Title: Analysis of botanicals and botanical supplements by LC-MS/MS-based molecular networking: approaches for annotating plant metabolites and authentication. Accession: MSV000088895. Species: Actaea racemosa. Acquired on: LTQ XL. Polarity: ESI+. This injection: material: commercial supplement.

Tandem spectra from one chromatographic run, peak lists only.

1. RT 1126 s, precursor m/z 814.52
<mz>461.48 604.47 622.56 651.61 661.36 682.53 695.98 699.67 732.68 736.58 750.51 751.17 754.45 768.58 778.34 781.68 796.32 802.42</mz>
<rel_int>4 19 50 5 4 7 7 5 3 13 4 3 100 6 15 3 14 3</rel_int>

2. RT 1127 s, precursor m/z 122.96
<mz>57.05 66.90 68.62 78.89 80.94 90.74 94.00 95.00 100.36 104.09 104.88 115.29 119.06 122.97</mz>
<rel_int>14 14 4 10 100 5 5 61 6 68 17 5 3 45</rel_int>

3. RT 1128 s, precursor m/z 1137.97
<mz>537.25 616.98 781.31 909.78 943.34 1021.98 1069.85 1072.28 1075.14 1080.66 1082.64 1096.07 1101.01 1104.22 1113.88 1116.69 1119.88 1121.60 1122.71 1126.05 1127.47 1130.91</mz>
<rel_int>19 35 20 36 29 46 47 33 90 34 45 37 45 100 19 31 43 39 59 61 50 85</rel_int>

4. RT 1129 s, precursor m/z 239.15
<mz>123.04 131.02 132.99 150.96 154.98 165.09 169.08 177.06 179.24 180.23 180.91 183.08 193.08 195.28 197.13 207.01 209.15 210.30 211.10 218.99 221.07 223.07</mz>
<rel_int>5 17 11 11 10 13 11 4 17 7 20 22 36 16 13 53 25 9 18 12 100 13</rel_int>

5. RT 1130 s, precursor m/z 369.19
<mz>181.09 197.12 211.13 233.00 237.03 239.23 250.98 281.25 287.56 295.13 309.12 310.56 311.25 323.16 327.28 336.80 337.50 339.13 340.79 350.20 351.11 360.65</mz>
<rel_int>23 23 30 20 17 21 29 43 21 56 100 18 93 44 26 43 53 20 28 22 99 36</rel_int>

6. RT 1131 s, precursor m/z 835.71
<mz>713.81 755.73 756.60 757.55 773.81 774.64 775.56 776.65 803.68 816.05 816.65 817.56 818.58</mz>
<rel_int>3 5 20 42 10 43 56 7 4 5 56 100 8</rel_int>

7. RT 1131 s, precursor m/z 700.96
<mz>211.12 213.05 532.59 550.49 551.39 623.62 639.72 641.53 665.65 682.49 683.62</mz>
<rel_int>4 4 4 3 3 39 5 42 4 18 100</rel_int>

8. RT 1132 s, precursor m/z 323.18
<mz>145.06 173.20 201.09 209.12 223.09 235.08 245.08 249.06 251.22 261.10 263.14 265.03 276.99 278.75 286.59 287.28 290.42 291.13 295.20 302.56 305.08 309.03</mz>
<rel_int>7 9 8 22 8 30 7 11 8 10 12 77 16 8 10 42 11 71 7 19 100 9</rel_int>

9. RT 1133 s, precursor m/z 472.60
<mz>325.34 336.36 381.29 383.20 385.37 396.22 397.52 399.41 418.79 426.43 427.03 435.84 440.19 441.35 443.86 450.85 452.61 454.39 455.20 457.52 462.77 463.52</mz>
<rel_int>32 55 32 45 31 32 31 35 32 53 74 43 50 37 67 33 44 79 100 56 52 36</rel_int>

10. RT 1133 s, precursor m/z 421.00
<mz>259.03 263.31 318.24 319.31 331.29 333.06 347.78 350.78 356.24 359.47 361.13 363.28 375.09 375.72 384.25 385.41 386.38 389.11 402.23 403.13 404.33 410.45</mz>
<rel_int>22 16 25 15 27 16 18 20 24 19 40 67 36 23 18 26 16 40 32 100 23 20</rel_int>

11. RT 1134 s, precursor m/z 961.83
<mz>705.74 726.62 785.33 836.09 858.75 871.17 875.07 897.41 900.73 903.98 917.56 924.52 925.60 928.33 933.79 940.78 943.17 944.42 945.21 945.93 946.59 961.76</mz>
<rel_int>54 32 24 39 34 26 54 38 48 32 39 25 83 23 38 23 28 100 29 59 31 40</rel_int>

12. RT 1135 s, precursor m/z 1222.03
<mz>754.40 767.21 778.20 780.23 990.09 1056.78 1122.43 1147.12 1154.96 1178.51 1180.77 1182.11 1183.82 1189.81 1191.34 1202.23 1203.36 1205.26 1207.58 1209.38 1214.54 1222.24</mz>
<rel_int>15 16 12 42 15 15 12 12 14 12 35 54 47 39 14 18 74 55 40 20 35 100</rel_int>

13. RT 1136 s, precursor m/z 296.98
<mz>163.09 177.17 180.97 195.05 209.11 223.08 234.82 237.22 238.25 239.15 251.16 253.40 254.43 265.20 267.16 269.12 278.12 279.05 280.25 281.29 282.55 297.18</mz>
<rel_int>9 8 11 16 11 10 8 33 13 100 7 14 9 72 15 17 28 77 7 31 8 12</rel_int>

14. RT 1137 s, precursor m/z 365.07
<mz>184.95 203.00 204.09 251.07 261.79 264.92 266.65 273.34 277.12 291.05 297.12 302.18 305.13 306.19 307.29 319.12 329.27 333.16 346.20 347.25 355.51 365.25</mz>
<rel_int>61 100 5 8 9 6 5 7 9 13 13 5 30 6 41 12 6 19 10 52 6 7</rel_int>

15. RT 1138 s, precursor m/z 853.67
<mz>474.29 509.82 515.39 516.40 538.45 550.24 618.70 707.15 721.33 722.28 755.01 767.21 769.21 794.26 795.18 830.43 835.74 837.12 838.58 841.71 844.14 853.39</mz>
<rel_int>4 4 100 32 6 5 5 7 32 10 6 10 5 5 4 18 5 13 5 6 5 26</rel_int>

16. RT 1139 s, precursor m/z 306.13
<mz>161.04 177.22 186.93 199.05 206.97 208.96 230.49 233.12 245.15 247.03 249.20 259.49 260.21 269.17 269.89 273.11 274.00 277.19 278.02 287.21 288.28 291.99</mz>
<rel_int>14 20 12 20 10 19 12 12 43 20 13 25 29 42 12 23 24 16 11 100 44 16</rel_int>

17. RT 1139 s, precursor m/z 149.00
<mz>93.04 106.95 116.90 121.02 131.02</mz>
<rel_int>4 11 100 12 7</rel_int>

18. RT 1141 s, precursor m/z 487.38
<mz>255.11 334.40 335.23 351.28 369.30 429.10 433.49 434.42 441.17 451.35 452.49 455.03 456.45 458.49 461.42 467.41 469.41 470.33 471.58 472.42 473.33 478.43</mz>
<rel_int>6 11 11 11 77 6 9 15 28 38 21 15 7 6 6 7 100 13 36 6 7 8</rel_int>

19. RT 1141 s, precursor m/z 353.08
<mz>185.02 195.17 209.09 223.05 236.90 265.13 279.08 281.97 283.30 291.34 292.51 293.20 295.18 307.27 309.20 320.40 321.16 334.38 335.23 338.11 343.92 353.05</mz>
<rel_int>13 20 20 22 14 26 15 14 22 16 19 67 100 53 18 19 52 29 48 15 19 28</rel_int>

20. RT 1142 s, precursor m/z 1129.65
<mz>502.81 727.68 823.95 866.72 867.55 871.81 1022.99 1064.55 1091.10 1097.48 1102.09 1105.48 1106.27 1108.21 1109.33 1110.45 1111.83 1112.58 1118.04 1118.80 1120.42 1126.83</mz>
<rel_int>32 31 21 26 43 30 39 26 21 41 26 48 73 64 100 32 72 57 24 42 22 41</rel_int>

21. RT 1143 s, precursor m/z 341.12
<mz>183.03 192.97 195.16 196.94 209.10 211.25 223.12 237.18 253.17 267.13 269.03 281.13 283.10 291.23 294.27 297.19 308.21 309.25 322.27 323.21 326.19 335.11</mz>
<rel_int>22 10 11 12 11 24 11 22 28 17 13 23 17 11 16 12 26 100 55 87 14 12</rel_int>

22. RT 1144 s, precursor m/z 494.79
<mz>351.26 363.48 375.31 395.41 407.32 427.16 432.43 433.20 435.30 436.29 437.37 449.25 458.93 463.39 464.49 472.72 476.31 477.40 478.54 485.66 489.62 494.47</mz>
<rel_int>26 24 28 31 17 26 19 17 19 38 55 41 20 100 26 33 80 30 19 24 27 60</rel_int>

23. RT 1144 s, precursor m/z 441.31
<mz>211.43 234.99 237.08 253.09 267.21 295.35 296.00 310.62 323.17 367.18 379.27 381.00 382.17 383.26 384.69 395.19 409.34 411.68 419.44 422.64 423.27 432.31</mz>
<rel_int>21 19 26 19 26 30 39 18 57 36 18 63 31 100 18 27 75 19 20 23 69 23</rel_int>

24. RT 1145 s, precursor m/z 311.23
<mz>123.01 136.02 139.07 165.94 179.07 180.03 181.09 195.09 221.17 223.00 237.29 241.15 251.07 252.10 253.05 265.14 266.91 275.15 279.13 280.92 292.60 293.21</mz>
<rel_int>17 6 12 8 11 8 10 69 7 7 56 19 31 52 34 6 6 9 100 14 19 53</rel_int>

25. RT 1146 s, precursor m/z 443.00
<mz>293.07 311.23 326.99 329.00 351.09 352.18 354.15 369.06 376.67 382.14 383.41 384.22 385.24 396.51 397.16 400.19 407.38 410.24 411.23 413.95 424.27 425.32</mz>
<rel_int>25 33 31 24 30 25 24 51 27 26 55 45 35 29 48 29 22 63 100 24 100 69</rel_int>

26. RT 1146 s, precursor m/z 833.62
<mz>755.60 773.57 815.54</mz>
<rel_int>30 100 22</rel_int>

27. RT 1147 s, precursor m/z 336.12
<mz>254.20 273.11 274.98 276.38 277.19 277.96 289.12 291.26 292.20 293.35 299.15 303.10 303.99 305.37 306.99 309.14 317.06 318.18 320.33 321.14 322.14 336.12</mz>
<rel_int>28 43 43 46 100 43 33 24 55 52 20 55 34 58 21 17 93 48 40 99 69 45</rel_int>

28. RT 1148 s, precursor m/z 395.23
<mz>195.15 223.09 233.15 276.87 289.31 307.21 321.26 326.99 334.52 335.28 337.24 350.62 353.33 360.23 362.58 363.35 365.10 366.30 376.40 377.17 378.06 386.22</mz>
<rel_int>4 4 4 7 7 10 4 5 4 9 20 6 5 6 9 5 44 6 12 100 8 6</rel_int>

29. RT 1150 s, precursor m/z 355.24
<mz>137.07 161.05 177.19 181.25 197.03 231.04 251.24 267.06 277.05 281.10 285.05 295.11 297.14 305.18 309.04 313.17 319.08 323.12 337.17 338.54 339.18</mz>
<rel_int>4 8 4 3 4 7 3 90 3 4 15 7 22 3 14 3 5 22 100 6 6</rel_int>

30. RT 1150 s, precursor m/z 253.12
<mz>123.05 130.98 135.84 136.85 165.10 179.04 183.18 186.72 189.14 193.26 194.06 195.07 196.03 197.09 207.03 211.23 217.21 220.94 224.91 235.11 236.40 253.22</mz>
<rel_int>37 12 19 11 16 21 10 6 7 22 100 23 8 19 32 9 7 66 17 89 14 7</rel_int>

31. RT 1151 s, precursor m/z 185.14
<mz>57.02 58.98 81.98 85.04 108.81 110.99 121.01 123.10 127.20 128.91 135.07 138.95 140.99 142.80 143.87 149.10 152.97 156.96 166.91 168.85 170.04 185.13</mz>
<rel_int>5 12 8 7 4 14 9 4 8 10 16 38 24 12 17 25 52 30 100 20 25 43</rel_int>

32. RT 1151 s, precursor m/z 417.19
<mz>191.08 192.16 209.08 223.09 245.20 329.29 339.35 343.29 354.33 355.26 356.22 357.27 358.66 367.20 371.14 381.27 384.57 385.39 387.06 388.05 399.13 400.30</mz>
<rel_int>5 3 4 3 4 5 6 6 3 14 4 7 7 39 5 5 7 15 38 6 100 9</rel_int>

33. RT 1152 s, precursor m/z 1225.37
<mz>815.35 919.66 928.93 982.05 1061.59 1062.66 1086.63 1138.08 1150.13 1151.62 1178.75 1181.44 1193.58 1194.85 1195.92 1197.16 1204.62 1205.44 1206.58 1208.06 1210.71 1214.34</mz>
<rel_int>10 22 12 11 13 29 9 11 18 11 9 11 100 30 36 41 38 31 13 52 42 12</rel_int>

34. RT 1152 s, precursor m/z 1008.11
<mz>593.17 610.28 699.54 852.32 872.19 874.54 890.12 891.64 892.46 923.15 932.64 939.87 949.82 957.58 970.60 971.80 982.47 983.43 987.98 989.88 990.64 992.14</mz>
<rel_int>28 24 59 58 25 88 37 48 39 53 23 52 40 42 42 44 100 54 96 58 38 28</rel_int>

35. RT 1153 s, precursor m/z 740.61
<mz>293.29 295.36 309.74 311.38 321.33 340.19 351.27 369.44 471.34 512.55 513.51 530.43 531.48 548.42 549.45 662.50 663.83 680.53 681.70 704.25 722.43 723.54</mz>
<rel_int>8 5 3 3 4 3 8 6 3 10 5 25 8 50 9 34 5 100 29 5 7 3</rel_int>

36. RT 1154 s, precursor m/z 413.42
<mz>209.19 267.20 281.22 285.30 287.35 297.04 317.00 323.32 325.18 339.22 353.21 355.17 367.16 368.23 370.07 377.39 381.15 382.30 394.66 395.36 396.32 405.13</mz>
<rel_int>14 13 20 15 14 30 13 30 21 32 50 27 25 29 14 16 100 14 14 47 22 19</rel_int>

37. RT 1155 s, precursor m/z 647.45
<mz>331.42 362.16 363.23 468.31 469.39 485.25 505.26 510.40 511.25 523.34 524.38 588.87 601.12 603.42 610.95 624.80 627.12 629.33 630.40 632.16 633.39 647.46</mz>
<rel_int>5 8 5 27 7 9 6 15 5 50 9 7 12 5 9 5 14 7 8 16 5 100</rel_int>

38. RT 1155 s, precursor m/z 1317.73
<mz>981.88 1017.26 1077.07 1085.19 1138.41 1175.61 1178.32 1181.40 1216.87 1232.41 1244.75 1267.75 1270.74 1281.29 1285.63 1287.66 1296.12 1298.68 1299.70 1300.56 1301.21 1308.46</mz>
<rel_int>9 14 38 9 9 6 5 10 25 34 8 17 49 13 58 60 18 42 21 39 100 22</rel_int>

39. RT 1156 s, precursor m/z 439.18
<mz>229.06 233.08 280.99 295.12 351.33 355.02 365.21 371.57 376.34 379.24 380.30 381.23 393.19 395.36 403.22 406.23 407.33 408.28 409.15 420.66 421.39 429.76</mz>
<rel_int>100 44 26 35 26 13 22 16 14 32 15 40 24 13 20 24 47 12 18 28 48 16</rel_int>

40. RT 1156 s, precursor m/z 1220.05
<mz>912.00 912.99 986.32 1056.32 1057.41 1063.93 1090.34 1109.68 1136.49 1148.89 1155.39 1157.93 1164.34 1178.92 1184.00 1192.11 1198.38 1199.25 1199.85 1203.28 1207.89 1210.08</mz>
<rel_int>14 14 16 17 19 20 13 31 31 17 18 29 14 16 27 21 34 28 36 100 50 51</rel_int>

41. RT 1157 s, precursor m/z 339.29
<mz>177.08 193.05 209.07 225.20 227.02 229.21 251.10 265.22 277.34 279.07 281.14 293.13 298.22 303.19 307.06 307.94 309.27 310.61 321.07 322.40 325.34 331.54</mz>
<rel_int>26 12 12 8 8 11 20 27 10 19 29 24 12 13 84 8 7 11 100 8 17 8</rel_int>

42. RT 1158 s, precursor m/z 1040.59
<mz>734.54 844.16 891.17 901.08 918.94 941.55 949.98 952.81 969.93 971.48 972.53 975.75 999.48 1002.22 1008.50 1012.12 1013.93 1018.26 1020.47 1026.19 1028.06 1028.80</mz>
<rel_int>24 37 24 16 28 25 16 23 45 18 32 52 26 20 27 20 26 14 29 45 100 22</rel_int>

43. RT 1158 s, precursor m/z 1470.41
<mz>565.40 621.35 875.09 1067.69 1177.16 1184.69 1215.10 1270.55 1274.61 1331.96 1339.49 1341.69 1375.78 1416.84 1433.87 1434.71 1436.90 1445.68 1450.48</mz>
<rel_int>7 25 10 12 34 60 96 10 50 10 4 40 13 40 20 99 15 49 100</rel_int>

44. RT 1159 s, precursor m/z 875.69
<mz>641.65 713.43 735.69 743.38 753.68 797.61 798.66 813.75 815.63 816.67 857.59 858.59</mz>
<rel_int>4 3 3 4 5 52 6 3 87 20 100 18</rel_int>

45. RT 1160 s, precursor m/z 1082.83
<mz>714.67 798.41 821.31 877.52 896.19 913.50 949.13 966.06 1020.31 1025.06 1033.12 1034.99 1037.41 1039.01 1049.95 1059.56 1060.64 1061.98 1063.28 1064.69 1065.88 1070.91</mz>
<rel_int>11 11 12 11 13 42 23 21 20 21 14 27 14 12 12 22 21 19 32 33 100 15</rel_int>

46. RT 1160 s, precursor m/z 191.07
<mz>105.02 120.95 130.93 132.95 134.89 147.08 147.91 149.05 158.98 160.05 161.04 162.98 173.04 174.13 175.99 182.04 191.13</mz>
<rel_int>10 4 4 20 12 5 9 8 8 13 10 100 9 4 48 5 22</rel_int>

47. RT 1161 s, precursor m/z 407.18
<mz>172.19 205.11 249.03 286.36 304.22 305.22 319.30 333.24 345.28 346.40 347.21 349.23 361.39 362.46 363.32 375.18 377.54 388.31 389.32 390.15 397.71 398.69</mz>
<rel_int>15 16 13 26 14 17 19 15 29 15 37 100 32 25 28 41 21 36 97 14 48 29</rel_int>

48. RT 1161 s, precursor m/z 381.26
<mz>208.85 223.02 237.14 249.28 250.99 262.39 264.99 266.96 281.21 293.21 307.24 320.44 321.26 322.42 323.20 324.06 335.12 337.28 347.88 349.18 363.19 364.40</mz>
<rel_int>12 11 23 18 25 25 22 22 21 51 35 12 92 20 92 16 27 36 11 42 100 13</rel_int>

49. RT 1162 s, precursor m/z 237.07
<mz>122.99 163.02 176.98 179.15 180.23 181.23 191.02 193.06 193.89 200.00 204.97 207.05 209.09 218.05 219.10 221.12 222.76 237.15</mz>
<rel_int>8 5 100 24 15 3 9 5 3 5 22 48 4 7 31 4 11 4</rel_int>

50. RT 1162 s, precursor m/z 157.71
<mz>84.90 97.00 115.79 124.96 125.93 127.91 128.99 130.01 138.98 140.16 141.82</mz>
<rel_int>7 12 4 12 100 4 6 3 16 4 14</rel_int>

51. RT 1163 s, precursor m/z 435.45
<mz>281.14 288.27 291.84 299.10 303.35 319.18 320.99 325.19 347.21 350.47 369.54 373.32 375.34 376.99 403.36 404.91 407.67 417.21 419.45 426.06 426.91 435.16</mz>
<rel_int>21 17 14 14 31 30 18 16 36 41 24 22 28 21 33 14 16 100 18 31 34 15</rel_int>

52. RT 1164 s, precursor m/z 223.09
<mz>163.03 165.06 176.96 191.14 195.15 205.08 206.91</mz>
<rel_int>3 5 3 100 4 16 16</rel_int>

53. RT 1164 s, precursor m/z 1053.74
<mz>766.95 792.53 879.30 901.21 955.25 991.87 992.66 993.40 1006.12 1009.72 1011.79 1012.55 1015.26 1017.37 1028.69 1031.35 1035.54 1036.67 1037.74 1038.63 1041.48 1042.75</mz>
<rel_int>28 48 44 25 26 47 25 34 21 47 34 67 60 27 100 26 39 60 33 27 35 50</rel_int>

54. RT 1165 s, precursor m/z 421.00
<mz>137.03 295.45 305.04 308.99 319.21 326.05 333.06 339.25 349.24 352.96 361.14 362.09 363.18 375.22 377.23 378.61 385.17 388.15 389.18 397.32 402.28 403.29</mz>
<rel_int>21 21 26 16 19 17 20 19 16 16 47 16 47 62 18 29 17 43 63 15 58 100</rel_int>

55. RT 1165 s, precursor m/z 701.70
<mz>211.14 213.12 225.17 579.55 605.56 623.50 624.66 641.55 642.56 655.35 664.87 665.69 683.55 684.52 701.63</mz>
<rel_int>3 8 4 5 4 41 12 61 16 4 4 4 100 31 13</rel_int>

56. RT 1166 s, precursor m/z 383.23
<mz>181.07 197.00 225.16 251.11 252.27 253.12 265.11 279.22 281.28 290.86 293.04 295.09 309.03 319.54 323.24 324.18 325.17 337.03 346.97 350.38 351.24 365.22</mz>
<rel_int>25 20 19 19 19 45 15 21 19 14 18 54 46 17 80 12 56 24 20 13 62 100</rel_int>

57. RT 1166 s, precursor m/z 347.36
<mz>111.93 137.07 201.11 215.17 217.09 218.08 236.11 247.48 248.11 278.93 283.30 287.28 288.63 289.29 305.28 311.88 314.13 315.28 329.23 330.42</mz>
<rel_int>100 4 7 3 4 7 29 6 3 10 4 6 8 7 5 3 3 28 34 80</rel_int>

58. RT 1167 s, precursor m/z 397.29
<mz>194.94 209.18 223.13 233.14 235.23 267.13 283.16 295.34 309.29 319.58 323.28 337.26 339.34 351.08 352.19 353.13 361.24 364.05 365.24 378.29 379.21 380.24</mz>
<rel_int>18 25 14 19 20 20 20 15 45 13 29 63 56 14 28 13 15 18 60 22 100 15</rel_int>

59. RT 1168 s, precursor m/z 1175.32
<mz>769.76 860.38 888.00 1048.37 1072.36 1089.06 1123.38 1124.60 1132.05 1139.08 1141.77 1142.38 1143.06 1144.44 1145.92 1150.61 1156.59 1157.89 1158.52 1160.68 1161.55 1162.58</mz>
<rel_int>36 29 30 26 36 24 63 59 34 32 36 35 59 45 45 28 99 25 23 100 49 37</rel_int>

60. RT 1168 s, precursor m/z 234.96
<mz>123.07 132.90 135.07 150.29 163.07 164.81 172.00 175.04 177.06 179.13 188.01 188.99 193.12 199.12 203.00 205.13 206.45 207.22 216.12 217.17 220.64 227.98</mz>
<rel_int>7 6 6 5 8 5 8 25 37 100 8 38 14 13 15 6 6 18 26 74 6 6</rel_int>

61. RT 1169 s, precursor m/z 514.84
<mz>299.08 353.30 403.07 427.54 446.63 453.43 454.52 456.64 466.47 471.43 475.45 477.07 478.15 479.22 482.34 483.49 484.34 485.11 496.21 497.29 499.43 505.64</mz>
<rel_int>21 27 21 30 27 27 31 22 20 25 68 25 25 22 28 48 42 30 50 44 29 100</rel_int>

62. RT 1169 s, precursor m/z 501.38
<mz>289.11 339.23 349.18 350.27 355.19 356.16 385.27 427.13 437.99 441.23 443.40 454.64 457.53 465.29 466.15 469.41 470.52 471.76 482.56 483.29 489.12 491.79</mz>
<rel_int>4 3 100 13 49 8 5 5 5 5 4 6 7 12 7 9 9 4 8 11 3 4</rel_int>

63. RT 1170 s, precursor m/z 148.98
<mz>92.96 105.05 107.02 116.80 120.99 130.93 133.08 134.02 149.03</mz>
<rel_int>5 8 13 100 18 8 5 5 8</rel_int>
